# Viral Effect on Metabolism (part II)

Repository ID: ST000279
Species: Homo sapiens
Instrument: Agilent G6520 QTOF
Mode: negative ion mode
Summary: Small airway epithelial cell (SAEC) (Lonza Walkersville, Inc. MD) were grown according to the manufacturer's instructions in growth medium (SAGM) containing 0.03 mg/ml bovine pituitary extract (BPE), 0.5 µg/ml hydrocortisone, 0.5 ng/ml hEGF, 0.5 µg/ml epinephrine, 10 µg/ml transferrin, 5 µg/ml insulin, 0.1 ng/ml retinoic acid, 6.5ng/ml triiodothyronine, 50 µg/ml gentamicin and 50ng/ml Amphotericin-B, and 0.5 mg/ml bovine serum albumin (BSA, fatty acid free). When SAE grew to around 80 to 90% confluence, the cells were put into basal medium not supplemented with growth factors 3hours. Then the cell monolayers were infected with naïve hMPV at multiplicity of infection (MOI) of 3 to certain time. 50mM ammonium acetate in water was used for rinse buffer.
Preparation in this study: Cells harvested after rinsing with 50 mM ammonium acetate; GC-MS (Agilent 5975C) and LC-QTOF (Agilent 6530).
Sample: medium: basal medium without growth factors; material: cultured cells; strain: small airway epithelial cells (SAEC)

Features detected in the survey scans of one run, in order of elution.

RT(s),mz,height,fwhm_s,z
804,499.282,1.7e3,61,-
804,619.335,1.6e3,15,-
804,287.045,1.4e3,125,-
805,327.017,1.7e3,130,-
805,156.947,1.6e3,14,-
805,601.357,1.4e3,33,-
805,633.393,1.2e3,31,-
806,436.282,1.6e3,28,-
806,294.180,1.5e3,71,-
806,542.300,1.3e3,40,-
807,637.354,2.1e3,11,-
807,423.326,1.9e3,14,-
807,221.032,1.7e3,28,-
807,516.283,1.7e3,7,-
807,359.201,1.2e3,14,-
808,420.251,1.8e3,16,-
808,537.330,1.6e3,56,-
808,225.071,1.5e3,10,-
808,255.021,1.4e3,14,-
808,495.279,1.3e3,42,-
809,262.079,2.2e3,7,-
809,375.185,1.4e3,43,-
809,574.313,1.3e3,94,-
809,405.226,1.2e3,12,-
810,388.135,1.9e3,28,-
810,280.986,1.8e3,85,-
810,563.354,1.7e3,188,-
810,423.275,1.6e3,11,-
810,194.984,1.2e3,42,-
811,156.949,1.5e3,8,-
812,225.078,1.9e3,14,-
812,505.276,1.7e3,23,-
812,538.325,1.5e3,42,-
812,619.338,1.2e3,40,-
813,404.232,2.0e3,53,-
813,415.272,1.6e3,18,-
814,457.289,1.7e3,50,-
815,263.039,2.3e3,18,-
815,230.994,2.3e3,38,-
815,278.151,1.4e3,8,-
815,544.303,1.2e3,22,-
815,555.307,1.2e3,18,-
816,491.290,1.6e3,16,-
816,267.147,1.6e3,36,-
817,472.256,2.3e3,44,-
817,286.049,2.0e3,19,-
817,430.247,1.5e3,21,-
817,486.261,1.4e3,6,-
817,178.983,1.4e3,11,-
817,617.357,1.3e3,14,-
818,565.324,2.2e3,43,-
819,446.259,2.0e3,11,-
819,533.268,1.5e3,18,-
819,235.045,1.5e3,25,-
819,556.320,1.4e3,14,-
819,307.016,1.3e3,35,-
820,420.258,1.8e3,15,-
820,593.345,1.3e3,18,-
820,623.366,1.2e3,8,-
821,156.953,1.4e3,7,-
821,500.269,1.2e3,28,-
822,309.083,1.9e3,122,-
822,501.273,1.7e3,8,-
822,145.034,1.3e3,114,-
823,637.350,2.3e3,224,-
823,557.329,1.3e3,13,-
824,511.291,2.0e3,30,-
824,881.024,1.5e3,613,-
824,297.204,1.4e3,13,-
824,537.321,1.4e3,11,-
824,478.308,1.3e3,22,-
824,542.297,1.2e3,15,-
825,625.397,2.1e3,243,-
825,235.111,1.6e3,144,-
825,485.269,1.5e3,40,-
825,688.389,1.5e3,261,-
826,375.184,1.7e3,69,-
826,317.097,1.4e3,31,-
826,499.290,1.3e3,18,-
826,610.357,1.2e3,13,-
827,565.318,1.9e3,19,-
827,491.281,1.7e3,33,-
827,502.341,1.4e3,8,-
827,566.314,1.4e3,60,-
828,287.236,1.8e3,16,-
828,306.153,1.2e3,44,-
829,445.281,2.4e3,25,-
829,406.248,2.2e3,231,-
829,563.345,1.4e3,13,-
829,494.275,1.4e3,21,-
829,210.919,1.2e3,8,-
829,557.321,1.2e3,10,-
830,261.128,2.4e3,172,-
830,318.149,2.2e3,175,-
830,431.267,1.8e3,14,-
830,330.986,1.8e3,18,-
830,156.950,1.7e3,28,-
830,294.183,1.4e3,6,-
830,186.975,1.3e3,123,-
830,664.347,1.3e3,20,-
831,423.325,1.9e3,8,-
831,540.314,1.8e3,143,-
831,258.923,1.8e3,39,-
831,504.292,1.4e3,27,-
832,419.254,1.8e3,12,-
832,492.320,1.3e3,25,-
833,420.252,1.7e3,16,-
833,538.323,1.6e3,13,-
834,254.023,1.9e3,140,-
834,392.242,1.8e3,114,-
834,225.069,1.6e3,21,-
834,543.302,1.4e3,37,-
834,301.233,1.2e3,12,-
835,502.347,1.6e3,86,-
835,590.354,1.3e3,90,-
835,533.263,1.3e3,13,-
836,277.058,2.1e3,88,-
836,485.272,1.3e3,16,-
837,650.415,1.6e3,11,-
837,383.120,1.3e3,65,-
838,462.282,2.4e3,91,-
838,490.290,2.0e3,24,-
838,377.185,1.8e3,12,-
838,280.986,1.6e3,37,-
838,451.305,1.3e3,9,-
839,490.298,2.1e3,15,-
839,637.342,1.9e3,8,-
839,287.231,1.6e3,13,-
840,415.276,1.9e3,58,-
840,593.329,1.3e3,9,-
841,444.249,2.1e3,84,-
841,516.293,1.8e3,19,-
841,405.319,1.4e3,6,-
841,186.976,1.3e3,34,-
842,286.101,1.8e3,25,-
842,430.249,1.5e3,29,-
842,297.200,1.5e3,31,-
842,132.014,1.3e3,111,-
842,557.318,1.2e3,15,-
843,388.133,2.2e3,35,-
843,221.032,1.8e3,27,-
843,312.985,1.3e3,6,-
843,665.340,1.3e3,44,-
844,497.273,1.6e3,8,-
844,485.265,1.4e3,13,-
844,235.047,1.3e3,12,-
845,446.263,2.2e3,23,-
845,431.276,1.8e3,57,-
845,457.289,1.8e3,58,-
845,377.189,1.7e3,48,-
845,501.265,1.7e3,8,-
845,593.338,1.3e3,6,-
845,527.273,1.2e3,7,-
846,502.252,1.8e3,16,-
847,460.298,2.4e3,15,-
847,271.081,2.4e3,11,-
847,557.326,1.3e3,45,-
848,564.345,1.8e3,132,-
849,503.284,2.2e3,9,-
849,474.271,2.1e3,30,-
849,436.284,2.0e3,42,-
849,486.257,1.5e3,104,-
850,263.041,1.9e3,6,-
850,636.362,1.4e3,86,-
850,533.282,1.2e3,11,-
851,621.350,1.3e3,10,-
852,490.298,2.1e3,7,-
852,511.293,1.8e3,8,-
852,225.067,1.6e3,17,-
853,497.273,1.8e3,7,-
853,303.222,1.4e3,11,-
853,451.310,1.2e3,4,-
853,528.276,1.2e3,41,-
855,584.338,1.3e3,33,-
856,420.252,1.6e3,7,-
856,491.288,1.4e3,13,-
856,341.033,1.2e3,12,-
856,345.007,1.2e3,25,-
857,478.307,1.2e3,4,-
858,436.281,1.8e3,30,-
858,468.242,1.2e3,7,-
858,485.271,1.2e3,11,-
859,462.287,2.4e3,6,-
859,423.275,2.1e3,16,-
859,423.325,1.8e3,16,-
859,389.255,1.3e3,6,-
859,619.332,1.2e3,9,1
860,530.304,1.7e3,27,-
860,263.042,1.7e3,9,-
860,361.192,1.7e3,63,-
860,664.359,1.3e3,19,-
861,263.107,2.0e3,14,-
861,267.147,1.6e3,24,-
861,115.076,1.4e3,10,-
861,394.974,1.3e3,26,-
861,211.063,1.3e3,18,-
862,311.174,1.4e3,19,-
862,317.094,1.2e3,9,-
862,495.278,1.2e3,19,-
863,345.090,2.3e3,116,-
